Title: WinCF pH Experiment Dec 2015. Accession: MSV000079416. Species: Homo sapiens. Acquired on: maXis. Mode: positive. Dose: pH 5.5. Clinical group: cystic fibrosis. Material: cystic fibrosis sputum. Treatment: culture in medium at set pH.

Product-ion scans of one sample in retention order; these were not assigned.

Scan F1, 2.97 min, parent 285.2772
ion at 92.0262, 8.0; ion at 106.0714, 9.6; ion at 107.0502, 8.5; ion at 108.0790, 8.8; ion at 111.0753, 8.3; ion at 116.0681, 8.3; ion at 119.0354, 18.6; ion at 133.1005, 8.6; ion at 136.0313, 9.1; ion at 136.0613, 100.0; ion at 137.0538, 6.8; ion at 139.8908, 7.6; ion at 157.0744, 8.0; ion at 158.0101, 10.4; ion at 159.0262, 6.9; ion at 160.9800, 9.0; ion at 185.0066, 8.8; ion at 186.1304, 9.6; ion at 189.0436, 9.1; ion at 195.0489, 7.4; ion at 223.0241, 8.0; ion at 228.2286, 8.3

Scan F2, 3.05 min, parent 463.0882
ion at 97.0275, 17.5; ion at 111.0460, 11.8; ion at 112.0510, 57.5; ion at 116.0703, 18.4; ion at 117.0661, 13.2; ion at 126.0566, 24.3; ion at 136.0612, 100.0; ion at 152.0564, 18.8; ion at 157.1368, 11.8; ion at 161.0611, 15.1; ion at 169.0590, 12.5; ion at 173.0878, 12.2; ion at 216.0867, 59.4; ion at 244.1704, 16.5; ion at 250.0961, 14.1; ion at 259.0945, 12.7; ion at 330.0599, 11.5; ion at 348.1610, 12.3; ion at 390.2144, 13.0; ion at 396.2180, 11.8; ion at 400.1411, 13.5; ion at 443.1760, 11.8

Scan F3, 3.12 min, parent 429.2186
ion at 112.0506, 100.0; ion at 127.0509, 20.7; ion at 129.1045, 17.5; ion at 130.0496, 13.3; ion at 136.0610, 41.9; ion at 143.0802, 34.4; ion at 143.1154, 16.7; ion at 152.0545, 71.1; ion at 161.0918, 12.0; ion at 184.1476, 16.9; ion at 187.1048, 16.3; ion at 216.0850, 25.5; ion at 229.1480, 12.4; ion at 231.9583, 13.0; ion at 253.1387, 12.1; ion at 286.1427, 16.1; ion at 288.1557, 13.2; ion at 302.1647, 15.5; ion at 312.6829, 13.6; ion at 329.6642, 14.0; ion at 331.1167, 15.5; ion at 357.1956, 23.6

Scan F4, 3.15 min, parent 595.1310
ion at 112.0505, 53.2; ion at 127.0519, 17.8; ion at 135.0432, 12.9; ion at 136.0600, 100.0; ion at 137.0441, 14.0; ion at 152.0564, 70.5; ion at 153.0592, 21.4; ion at 171.0730, 16.3; ion at 186.0751, 13.4; ion at 189.0846, 12.7; ion at 192.0869, 12.4; ion at 204.0899, 18.6; ion at 216.0894, 29.2; ion at 217.1191, 15.7; ion at 305.0522, 24.3; ion at 332.0773, 13.2; ion at 454.1983, 17.1; ion at 459.6600, 12.6; ion at 513.2361, 19.9; ion at 529.3011, 12.9; ion at 587.7864, 13.9; ion at 591.9966, 17.3

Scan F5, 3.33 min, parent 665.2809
ion at 129.1010, 20.2; ion at 138.0595, 18.6; ion at 140.0766, 19.9; ion at 141.1043, 22.6; ion at 212.1086, 18.6; ion at 217.1190, 18.6; ion at 230.1245, 20.7; ion at 261.0894, 30.4; ion at 302.0970, 100.0; ion at 319.1242, 31.0; ion at 325.1514, 18.9; ion at 344.1760, 31.5; ion at 358.1478, 18.9; ion at 385.1474, 20.2; ion at 403.1443, 45.1; ion at 433.1388, 37.3; ion at 444.2115, 20.5; ion at 473.2050, 29.9; ion at 496.2730, 22.8; ion at 534.1841, 60.9; ion at 647.2672, 21.5; ion at 665.2789, 63.5

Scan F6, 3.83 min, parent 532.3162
ion at 120.0801, 22.2; ion at 129.1018, 17.9; ion at 130.0429, 16.6; ion at 136.0801, 15.6; ion at 199.1795, 22.4; ion at 202.0807, 20.0; ion at 203.1039, 15.1; ion at 211.1126, 17.1; ion at 219.0815, 15.4; ion at 229.1509, 26.4; ion at 230.0768, 100.0; ion at 243.0835, 16.2; ion at 245.0815, 15.1; ion at 279.1569, 21.5; ion at 302.0678, 14.5; ion at 316.1772, 17.7; ion at 325.1488, 16.2; ion at 329.1812, 16.0; ion at 343.1581, 20.9; ion at 382.1788, 14.7; ion at 449.1807, 16.0; ion at 529.2397, 17.9

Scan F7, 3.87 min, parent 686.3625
ion at 120.0834, 29.0; ion at 129.0980, 20.7; ion at 136.0719, 14.8; ion at 148.0762, 14.4; ion at 167.0875, 15.5; ion at 185.9433, 14.8; ion at 201.1396, 18.3; ion at 233.1074, 18.8; ion at 274.1212, 17.6; ion at 300.1221, 16.0; ion at 317.1952, 14.6; ion at 350.2016, 17.9; ion at 352.1536, 14.6; ion at 414.2565, 17.9; ion at 443.1716, 16.0; ion at 456.2311, 17.6; ion at 473.2307, 20.2; ion at 505.6967, 14.6; ion at 507.2311, 15.1; ion at 520.6289, 16.9; ion at 621.0306, 16.0; ion at 686.3607, 100.0

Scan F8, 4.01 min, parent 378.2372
ion at 120.0814, 100.0; ion at 120.9979, 8.6; ion at 122.9143, 10.1; ion at 128.0714, 8.5; ion at 129.0631, 8.1; ion at 129.1038, 8.3; ion at 132.1001, 19.2; ion at 156.0471, 8.3; ion at 156.9922, 8.1; ion at 157.1386, 8.5; ion at 172.1148, 8.6; ion at 205.1294, 8.2; ion at 214.0177, 8.8; ion at 217.1349, 13.5; ion at 229.1574, 13.0; ion at 252.1404, 14.1; ion at 253.1674, 12.0; ion at 263.1460, 8.5; ion at 264.1326, 8.9; ion at 279.2198, 8.2; ion at 307.2409, 8.6; ion at 346.1361, 8.5

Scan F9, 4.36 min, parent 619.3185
ion at 116.0725, 36.8; ion at 129.1039, 36.8; ion at 130.0498, 33.2; ion at 147.0766, 34.7; ion at 187.1109, 32.6; ion at 219.1483, 100.0; ion at 229.1508, 83.2; ion at 237.1036, 36.8; ion at 243.1418, 34.7; ion at 244.0936, 42.6; ion at 254.1682, 36.8; ion at 262.1433, 34.2; ion at 284.1914, 40.5; ion at 362.1733, 80.0; ion at 374.2306, 34.2; ion at 387.7212, 36.3; ion at 427.2479, 33.7; ion at 445.9636, 33.2; ion at 468.2067, 32.1; ion at 470.2305, 33.2; ion at 570.2967, 48.4; ion at 573.8362, 35.8

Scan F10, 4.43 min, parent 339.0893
ion at 97.1039, 13.7; ion at 110.0699, 13.0; ion at 117.0016, 18.5; ion at 140.0672, 13.7; ion at 145.0338, 54.4; ion at 146.0682, 13.5; ion at 163.0904, 14.2; ion at 173.0656, 13.0; ion at 175.0403, 16.2; ion at 176.0122, 14.4; ion at 188.1428, 16.5; ion at 189.0210, 92.0; ion at 190.0228, 23.8; ion at 199.1515, 15.1; ion at 207.0317, 100.0; ion at 208.0345, 22.9; ion at 220.0359, 16.7; ion at 225.0401, 45.1; ion at 226.0398, 17.6; ion at 240.1005, 14.2; ion at 264.1006, 13.0; ion at 277.2074, 13.3

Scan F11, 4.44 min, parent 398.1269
ion at 100.0782, 10.5; ion at 101.0630, 13.3; ion at 111.0837, 14.5; ion at 124.0786, 11.4; ion at 130.0679, 13.8; ion at 159.0012, 13.5; ion at 174.0135, 10.0; ion at 189.0218, 47.7; ion at 190.0257, 17.8; ion at 194.0979, 13.1; ion at 196.1305, 11.4; ion at 207.0316, 100.0; ion at 225.0425, 53.2; ion at 226.0443, 15.4; ion at 248.0544, 24.0; ion at 266.0879, 10.4; ion at 277.0981, 11.9; ion at 289.0173, 10.2; ion at 301.2041, 10.0; ion at 305.1030, 13.1; ion at 307.0774, 10.7; ion at 383.1198, 10.9

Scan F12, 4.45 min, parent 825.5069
ion at 182.0845, 9.5; ion at 229.0883, 8.5; ion at 246.1133, 7.7; ion at 258.1162, 7.8; ion at 284.1205, 17.9; ion at 285.1270, 7.8; ion at 340.1891, 7.8; ion at 340.2604, 12.3; ion at 341.2826, 7.9; ion at 397.2014, 11.9; ion at 437.3116, 15.3; ion at 486.2547, 100.0; ion at 487.2579, 30.2; ion at 488.2582, 13.8; ion at 551.0753, 8.2; ion at 595.3290, 8.1; ion at 623.3824, 9.1; ion at 624.3858, 9.2; ion at 653.8368, 8.5; ion at 736.3136, 7.9; ion at 737.4633, 7.9; ion at 825.5082, 13.6

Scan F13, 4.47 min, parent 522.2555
ion at 129.1061, 23.9; ion at 133.0913, 18.5; ion at 156.0770, 22.9; ion at 161.1187, 12.6; ion at 190.0672, 13.2; ion at 227.1035, 13.4; ion at 251.1388, 13.4; ion at 256.1430, 16.8; ion at 276.0764, 13.7; ion at 285.1303, 13.4; ion at 286.0999, 29.8; ion at 295.6927, 18.5; ion at 302.1484, 100.0; ion at 303.1521, 17.4; ion at 304.1123, 29.8; ion at 326.1656, 17.9; ion at 335.2245, 13.7; ion at 339.1889, 14.3; ion at 395.1887, 12.6; ion at 396.1981, 18.3; ion at 399.1900, 14.9; ion at 401.2239, 21.6

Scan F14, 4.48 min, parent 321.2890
ion at 97.0666, 8.7; ion at 107.0913, 8.5; ion at 110.0657, 9.0; ion at 111.0983, 7.8; ion at 116.0531, 11.3; ion at 121.0635, 7.4; ion at 147.0789, 9.4; ion at 172.9452, 7.8; ion at 187.1134, 11.9; ion at 188.9643, 10.1; ion at 207.0379, 7.6; ion at 216.0350, 7.6; ion at 217.1597, 14.7; ion at 218.9873, 14.3; ion at 221.1045, 9.2; ion at 227.9824, 7.8; ion at 233.1893, 100.0; ion at 234.1944, 34.0; ion at 245.0572, 10.6; ion at 250.9834, 11.7; ion at 260.1995, 8.3; ion at 279.0804, 9.6

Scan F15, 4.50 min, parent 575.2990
ion at 120.0810, 40.4; ion at 129.0678, 8.0; ion at 132.0957, 9.5; ion at 187.1000, 13.9; ion at 187.1520, 8.7; ion at 197.1647, 8.4; ion at 204.1110, 10.1; ion at 219.1481, 100.0; ion at 220.1515, 17.4; ion at 231.1239, 8.4; ion at 247.1411, 40.8; ion at 258.8643, 9.6; ion at 288.2055, 8.0; ion at 292.1995, 7.9; ion at 330.7810, 10.1; ion at 343.1573, 12.7; ion at 361.1816, 8.3; ion at 397.2200, 8.4; ion at 476.2085, 11.7; ion at 478.3087, 8.7; ion at 547.2557, 8.4; ion at 564.3018, 13.6

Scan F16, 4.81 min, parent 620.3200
ion at 120.0792, 23.6; ion at 133.0868, 31.2; ion at 166.0818, 24.0; ion at 173.1309, 27.2; ion at 184.0831, 21.6; ion at 185.1311, 23.6; ion at 207.1149, 100.0; ion at 219.1463, 23.2; ion at 235.1060, 72.0; ion at 237.1250, 26.8; ion at 246.1695, 22.0; ion at 254.0984, 24.0; ion at 257.2037, 21.6; ion at 288.2068, 24.4; ion at 305.0638, 24.0; ion at 334.1778, 21.6; ion at 372.9510, 23.2; ion at 392.2789, 23.6; ion at 399.1755, 26.8; ion at 540.0158, 22.4; ion at 543.7455, 30.8; ion at 564.3141, 22.4

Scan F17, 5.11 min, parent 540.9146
ion at 131.1219, 12.4; ion at 146.9810, 12.4; ion at 152.9971, 35.4; ion at 183.1134, 12.4; ion at 184.0740, 33.1; ion at 200.9583, 30.1; ion at 202.9493, 12.4; ion at 210.0656, 13.6; ion at 216.0847, 10.2; ion at 231.1358, 10.7; ion at 261.1014, 10.2; ion at 352.9440, 100.0; ion at 354.9429, 73.7; ion at 379.0294, 20.3; ion at 380.0327, 15.7; ion at 381.0313, 45.8; ion at 382.0360, 15.5; ion at 451.5050, 10.3; ion at 459.9414, 11.2; ion at 481.1952, 10.3; ion at 505.2723, 10.8; ion at 540.9090, 51.5

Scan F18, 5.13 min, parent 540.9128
ion at 153.0002, 23.4; ion at 184.0733, 7.7; ion at 200.9518, 10.7; ion at 202.9517, 10.8; ion at 210.0635, 25.7; ion at 226.0607, 6.3; ion at 274.0276, 14.2; ion at 337.2476, 6.0; ion at 352.9468, 87.4; ion at 352.9936, 6.4; ion at 353.9491, 20.6; ion at 354.9441, 100.0; ion at 355.9456, 11.9; ion at 356.9393, 9.3; ion at 379.0308, 49.4; ion at 380.0346, 13.4; ion at 381.0304, 43.7; ion at 382.0320, 9.4; ion at 446.9229, 5.8; ion at 459.9514, 7.6; ion at 538.9164, 24.5; ion at 540.9117, 39.8

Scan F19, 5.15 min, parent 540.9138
ion at 152.9998, 23.6; ion at 154.0039, 4.2; ion at 184.0719, 5.4; ion at 200.9530, 7.2; ion at 202.9508, 11.3; ion at 210.0646, 7.8; ion at 211.0702, 5.3; ion at 274.0284, 5.9; ion at 352.9465, 100.0; ion at 353.9500, 19.3; ion at 354.9447, 82.7; ion at 355.9496, 17.0; ion at 356.9433, 8.1; ion at 379.0317, 62.8; ion at 380.0350, 18.6; ion at 381.0291, 60.1; ion at 382.0331, 9.4; ion at 444.9286, 8.1; ion at 446.9254, 4.1; ion at 459.9476, 4.8; ion at 538.9158, 12.9; ion at 540.9120, 37.7

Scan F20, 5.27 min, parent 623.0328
ion at 129.1017, 68.3; ion at 191.1321, 59.4; ion at 216.0760, 54.5; ion at 245.9326, 49.5; ion at 259.2130, 55.4; ion at 279.2234, 60.4; ion at 281.1434, 54.5; ion at 308.2200, 100.0; ion at 325.1434, 50.5; ion at 339.2867, 62.4; ion at 362.2868, 51.5; ion at 367.1652, 51.5; ion at 370.2915, 59.4; ion at 393.9638, 63.4; ion at 471.1318, 54.5; ion at 475.9899, 49.5; ion at 477.9818, 56.4; ion at 504.9732, 48.5; ion at 512.1279, 51.5; ion at 538.2573, 54.5; ion at 540.0026, 54.5; ion at 623.0389, 93.1

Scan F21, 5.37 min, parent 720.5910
ion at 103.1217, 10.4; ion at 184.0727, 100.0; ion at 203.1011, 8.9; ion at 247.2030, 7.9; ion at 260.0266, 7.5; ion at 275.1064, 7.8; ion at 340.2846, 14.6; ion at 381.2195, 7.1; ion at 383.0070, 8.6; ion at 409.1746, 8.8; ion at 422.2169, 10.5; ion at 438.1872, 8.8; ion at 441.2908, 7.5; ion at 449.0797, 9.9; ion at 458.8125, 9.2; ion at 531.0957, 7.3; ion at 539.0600, 8.9; ion at 550.4785, 11.2; ion at 599.9199, 9.4; ion at 638.1595, 7.3; ion at 660.2422, 7.3; ion at 720.5906, 13.3

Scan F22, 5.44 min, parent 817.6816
ion at 120.0836, 12.0; ion at 164.0134, 4.8; ion at 169.9314, 4.7; ion at 183.1485, 4.6; ion at 184.0725, 100.0; ion at 185.0500, 6.1; ion at 185.0741, 10.5; ion at 204.0826, 5.5; ion at 274.0943, 9.5; ion at 311.0757, 4.7; ion at 335.1667, 5.0; ion at 411.1959, 4.8; ion at 487.2103, 5.9; ion at 519.0478, 4.9; ion at 540.9774, 5.2; ion at 605.1530, 4.7; ion at 626.8610, 7.2; ion at 629.5511, 14.0; ion at 631.5564, 7.6; ion at 671.9091, 5.2; ion at 799.6690, 4.8; ion at 813.5987, 5.3

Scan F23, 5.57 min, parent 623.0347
ion at 152.0555, 36.7; ion at 157.1021, 43.1; ion at 159.1092, 39.3; ion at 179.1195, 43.7; ion at 237.1221, 34.2; ion at 252.9845, 38.0; ion at 269.2331, 52.6; ion at 300.9497, 35.5; ion at 325.6672, 43.7; ion at 337.1033, 39.9; ion at 338.1073, 35.5; ion at 340.9160, 44.3; ion at 353.2070, 39.3; ion at 361.2662, 52.6; ion at 413.2181, 42.4; ion at 443.2394, 34.8; ion at 450.9102, 46.2; ion at 477.9986, 75.4; ion at 479.0049, 34.8; ion at 540.0204, 53.2; ion at 574.3035, 43.1; ion at 623.0316, 100.0

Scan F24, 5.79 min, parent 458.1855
ion at 110.9727, 10.9; ion at 124.9948, 13.6; ion at 180.9544, 11.5; ion at 213.9743, 11.5; ion at 248.1165, 15.0; ion at 281.1567, 11.3; ion at 282.2737, 13.8; ion at 295.1906, 11.1; ion at 296.2742, 13.1; ion at 297.0755, 11.3; ion at 300.1155, 12.3; ion at 319.1905, 46.8; ion at 320.1957, 34.1; ion at 321.2337, 15.6; ion at 337.2045, 100.0; ion at 338.2057, 23.4; ion at 339.2091, 17.0; ion at 355.2122, 27.3; ion at 401.2714, 12.1; ion at 413.3349, 11.3; ion at 415.3136, 14.4; ion at 418.3210, 13.8

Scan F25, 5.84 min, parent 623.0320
ion at 133.0959, 49.6; ion at 143.1161, 41.7; ion at 163.0675, 48.8; ion at 218.1028, 41.7; ion at 282.2791, 89.8; ion at 283.0096, 40.9; ion at 288.2404, 41.7; ion at 309.1955, 56.7; ion at 323.2712, 43.3; ion at 324.2452, 47.3; ion at 337.0981, 89.8; ion at 338.1061, 55.1; ion at 357.2004, 43.3; ion at 361.2789, 80.4; ion at 363.2877, 63.0; ion at 365.1338, 51.2; ion at 444.3402, 42.5; ion at 459.2425, 43.3; ion at 521.2734, 43.3; ion at 549.4340, 48.0; ion at 620.1495, 47.3; ion at 623.0291, 100.0

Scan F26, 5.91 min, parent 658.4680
ion at 155.1794, 13.0; ion at 178.9917, 11.4; ion at 204.0911, 13.6; ion at 207.1297, 11.0; ion at 221.1136, 10.4; ion at 244.2614, 100.0; ion at 245.2653, 35.0; ion at 246.2644, 11.4; ion at 247.0250, 10.6; ion at 278.1814, 10.8; ion at 301.0047, 12.4; ion at 319.1387, 10.2; ion at 336.1317, 14.4; ion at 363.2448, 11.4; ion at 392.0626, 10.4; ion at 399.2074, 11.2; ion at 409.0541, 10.4; ion at 430.1951, 10.4; ion at 457.1833, 10.8; ion at 483.2342, 11.2; ion at 543.4677, 17.5; ion at 656.2490, 10.6

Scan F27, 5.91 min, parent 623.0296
ion at 98.9833, 39.6; ion at 104.1071, 53.0; ion at 136.0755, 45.5; ion at 184.0706, 47.7; ion at 201.1624, 41.1; ion at 237.1159, 43.3; ion at 286.2697, 38.8; ion at 301.9505, 42.5; ion at 302.2753, 41.1; ion at 322.2730, 44.0; ion at 333.9413, 41.8; ion at 337.1082, 76.1; ion at 351.9572, 44.0; ion at 370.1922, 47.0; ion at 409.1747, 59.0; ion at 416.9683, 39.6; ion at 437.1903, 88.8; ion at 455.9825, 40.3; ion at 457.2428, 53.8; ion at 477.9841, 53.0; ion at 620.4272, 39.6; ion at 623.0333, 100.0

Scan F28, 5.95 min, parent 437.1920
ion at 117.0705, 12.5; ion at 119.0872, 10.5; ion at 120.0825, 10.5; ion at 182.9764, 11.0; ion at 184.0726, 15.2; ion at 196.1612, 11.6; ion at 205.2003, 11.6; ion at 210.9668, 12.2; ion at 211.1429, 11.4; ion at 231.0243, 11.8; ion at 240.0883, 11.8; ion at 267.2860, 12.7; ion at 284.3061, 11.2; ion at 299.2594, 12.0; ion at 302.9324, 11.6; ion at 303.1208, 23.8; ion at 337.1043, 10.3; ion at 360.3297, 10.9; ion at 362.2303, 11.4; ion at 383.0151, 11.2; ion at 432.0898, 11.8; ion at 437.1929, 100.0

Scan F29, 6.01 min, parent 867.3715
ion at 453.1662, 100.0; ion at 454.1715, 28.2; ion at 455.1697, 11.7; ion at 605.5551, 3.2

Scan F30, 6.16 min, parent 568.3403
ion at 98.9816, 6.6; ion at 104.1075, 10.4; ion at 125.0016, 12.2; ion at 133.0845, 6.8; ion at 146.9823, 15.9; ion at 184.0727, 100.0; ion at 186.0788, 6.8; ion at 193.1242, 6.3; ion at 209.1572, 6.6; ion at 337.1078, 8.5; ion at 338.1108, 6.7; ion at 339.3050, 7.0; ion at 355.1895, 6.5; ion at 385.2655, 8.6; ion at 391.1261, 7.0; ion at 398.1435, 6.2; ion at 405.1152, 6.5; ion at 407.1142, 9.9; ion at 417.1854, 6.7; ion at 478.3390, 7.0; ion at 508.2668, 8.0; ion at 559.2111, 7.0
